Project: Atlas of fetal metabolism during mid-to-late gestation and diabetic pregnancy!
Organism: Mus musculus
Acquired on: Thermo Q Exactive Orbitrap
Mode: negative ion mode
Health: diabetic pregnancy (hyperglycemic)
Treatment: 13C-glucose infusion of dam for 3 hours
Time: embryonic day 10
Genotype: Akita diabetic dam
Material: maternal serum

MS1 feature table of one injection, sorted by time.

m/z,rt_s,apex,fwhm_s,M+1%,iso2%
605.1405,480,3.6e5,16,47,-
78.2629,480,3.5e5,16,-,-
809.1044,480,2.2e5,12,-,-
811.1017,480,2.2e5,13,-,-
801.1175,480,2.1e5,9,-,-
291.0506,480,2.0e5,30,-,-
800.1171,480,1.5e5,12,-,-
253.0302,480,1.5e5,13,-,-
110.0074,480,1.4e5,13,-,-
268.0539,480,1.2e5,16,-,-
212.0635,480,1.1e5,13,-,-
314.9841,480,1.0e5,16,-,-
665.0690,480,8.9e4,25,-,-
199.1687,480,6.4e4,42,-,-
156.0723,484,5.0e5,16,-,-
635.0984,484,4.7e5,13,84,-
335.0330,484,4.6e5,22,-,-
291.0332,484,3.8e5,19,-,-
941.1683,484,2.4e5,16,82,66
504.1235,484,1.7e5,16,-,-
470.5809,484,8.4e4,16,-,-
524.1373,484,6.6e4,19,-,-
488.1460,487,3.9e5,16,40,-
156.0010,487,3.4e5,13,-,-
242.9954,487,1.9e5,19,-,-
627.6108,487,1.6e5,13,43,-
166.0274,487,1.4e5,16,-,-
252.0170,487,1.3e5,16,-,-
313.0874,487,1.2e5,19,-,-
112.9593,487,5.7e4,114,-,-
160.0598,490,3.1e5,19,-,-
177.0389,490,6.6e4,22,-,-
130.0492,490,5.5e4,32,-,-
180.4973,490,4.7e4,13,-,-
149.0328,490,4.2e4,39,-,-
166.0207,493,4.6e5,22,-,-
607.1290,493,3.5e5,16,25,-
341.9975,493,3.1e5,16,-,-
286.0014,493,2.8e5,19,11,-
649.0921,493,1.4e5,16,34,-
182.9710,493,9.2e4,81,-,-
182.9458,493,4.1e4,22,-,-
196.0689,493,4.1e4,13,-,-
91.0295,493,3.4e4,81,-,-
632.1697,493,3.2e4,81,-,-
186.1121,493,2.6e4,77,-,-
105.0540,493,2.6e4,81,-,-
157.0601,493,2.6e4,19,-,-
176.9917,497,3.3e5,16,18,-
177.9910,497,2.1e5,19,-,-
667.0533,497,1.2e5,13,40,68
182.9901,497,1.1e5,87,-,-
150.0382,497,8.0e4,39,-,-
315.1014,497,7.3e4,25,-,-
315.1890,497,5.5e4,19,-,-
257.0350,497,5.0e4,22,-,-
263.0085,497,4.5e4,13,-,-
142.0491,497,3.8e4,35,-,-
195.0319,497,3.8e4,32,-,-
103.0132,497,3.3e4,81,-,-
171.0647,497,3.2e4,84,-,-
683.0358,497,2.7e4,23,-,-
94.9890,497,2.6e4,77,-,-
685.0327,497,2.1e4,19,-,-
351.9956,500,5.7e5,16,-,-
327.0666,500,1.2e5,55,23,-
558.0614,500,9.6e4,16,-,-
144.0047,500,7.3e4,35,-,-
485.0639,500,7.3e4,16,-,-
516.1116,500,6.8e4,19,-,-
547.1350,500,6.6e4,19,-,-
194.0112,500,6.3e4,13,-,-
131.0238,500,4.9e4,16,-,-
374.9761,500,4.7e4,13,-,-
254.0327,500,4.3e4,16,-,-
174.0150,500,3.8e4,16,-,-
307.0789,500,2.9e4,45,-,-
112.9839,500,2.9e4,84,-,-
218.0292,500,2.6e4,23,-,-
684.0383,500,2.5e4,16,-,-
114.9563,500,1.8e4,36,-,-
363.0318,503,2.8e5,13,-,-
463.0950,503,2.7e5,16,-,-
229.0104,503,2.6e5,16,-,-
381.0421,503,2.2e5,16,24,-
182.9366,503,1.1e5,45,-,-
182.8985,503,9.0e4,25,-,-
341.1073,503,7.8e4,29,28,-
662.0588,503,6.9e4,23,-,-
248.9823,503,5.5e4,13,-,-
209.0112,503,5.1e4,19,-,-
80.9731,503,4.7e4,13,-,-
483.1076,503,4.6e4,26,-,-
190.9497,503,4.4e4,16,-,-
277.1132,503,4.2e4,13,-,-
373.0637,503,3.4e4,13,-,-
191.0444,503,3.4e4,29,-,-
182.9734,503,3.4e4,71,-,-
385.0611,503,2.6e4,32,-,-
347.1274,503,2.5e4,13,-,-
279.2317,503,2.2e4,42,-,-
220.1454,503,2.1e4,39,-,-
112.0387,506,3.4e5,19,12,8
190.0163,506,2.6e5,19,-,-
255.0460,506,2.3e5,23,13,13
305.0977,506,1.7e5,55,13,-
255.0584,506,8.0e4,19,-,-
369.9806,506,7.4e4,16,-,-
152.0449,506,6.9e4,33,-,-
190.9903,506,5.9e4,26,-,-
303.1295,506,5.5e4,16,-,-
365.0347,506,5.4e4,16,-,-
425.1027,506,5.3e4,16,-,-
260.0221,506,4.5e4,19,-,-
191.0267,506,4.0e4,20,-,-
285.9883,506,4.0e4,26,-,-
337.0397,506,3.9e4,29,-,-
217.0145,506,3.4e4,26,-,-
203.0658,506,3.4e4,13,-,-
678.0365,506,3.3e4,19,-,-
289.9942,506,3.2e4,22,-,-
189.0390,506,3.0e4,36,-,-
293.9960,506,3.0e4,26,-,-
129.0021,506,2.6e4,26,-,-
563.1127,506,2.4e4,13,-,-
208.9968,506,2.2e4,19,-,-
213.0767,506,2.0e4,71,-,-
87.0071,509,3.7e5,33,7,-
111.0070,509,3.3e5,26,11,-
426.0201,509,2.5e5,19,10,-
313.0028,509,1.5e5,29,-,-
294.9919,509,1.4e5,29,-,-
183.0282,509,1.2e5,96,-,-
368.9831,509,1.0e5,16,-,-
115.0487,509,6.3e4,19,-,-
661.0598,509,6.1e4,16,-,-
389.9832,509,6.0e4,29,-,-
83.0122,509,4.9e4,33,-,-
215.0492,509,4.8e4,26,-,-
152.0336,509,4.3e4,81,-,-
130.9969,509,4.1e4,29,-,-
409.0410,509,4.0e4,13,-,-
427.0510,509,3.8e4,13,-,-
407.0751,509,3.8e4,13,-,-
185.0262,509,3.6e4,84,-,-
312.0066,509,3.5e4,26,-,-
355.0502,509,3.4e4,19,-,-
422.0758,509,3.4e4,16,-,-
677.0374,509,3.0e4,13,-,-
243.5065,509,2.9e4,49,-,-
129.0564,509,2.9e4,19,-,-
386.0543,509,2.6e4,13,-,-
450.9457,509,2.6e4,16,-,-
95.0035,509,2.6e4,52,-,-
208.0451,509,2.5e4,26,-,-
325.1827,509,2.1e4,45,-,-
129.0226,509,1.9e4,19,-,-
210.0270,512,3.9e5,16,-,-
390.9794,512,2.3e5,29,16,-
165.0388,512,2.0e5,33,-,-
166.0129,512,1.8e5,20,-,-
85.0278,512,1.7e5,36,-,-
372.9687,512,1.6e5,29,15,-
194.0283,512,1.2e5,33,-,-
99.0071,512,1.1e5,42,-,-
197.0383,512,1.1e5,29,-,-
260.9975,512,9.2e4,16,-,-
120.0107,512,8.2e4,23,-,-
191.0481,512,6.4e4,16,-,-
175.0232,512,6.2e4,26,-,-
147.0753,512,6.0e4,23,-,-
122.0230,512,5.4e4,20,-,-
404.0647,512,5.2e4,19,-,-
212.0389,512,5.1e4,26,-,-
134.0344,512,4.5e4,29,-,-
468.9563,512,4.3e4,36,-,-
371.9725,512,3.9e4,26,-,-
190.9464,512,3.7e4,26,-,-
213.0002,512,3.7e4,29,-,-
343.0443,512,3.5e4,36,-,-
146.9801,512,3.4e4,26,-,-
521.0544,512,3.0e4,26,-,-
209.0629,512,2.4e4,23,-,-
171.0177,512,2.1e4,26,-,-
311.1674,512,2.1e4,65,-,-
408.9898,512,1.9e4,16,-,-
382.9938,516,1.1e5,23,-,-
258.0371,516,9.3e4,16,-,-
361.0159,516,5.8e4,13,-,-
174.0503,516,5.5e4,13,-,-
152.9788,516,5.1e4,20,-,-
147.0489,516,4.9e4,16,-,-
191.0088,516,4.7e4,26,-,-
116.9578,516,4.6e4,84,-,-
553.0735,516,4.0e4,13,-,-
171.0396,516,3.8e4,13,-,-
105.0361,516,3.7e4,45,-,-
505.0771,516,3.6e4,33,-,-
182.9287,516,3.3e4,62,-,-
204.0500,516,3.2e4,13,-,-
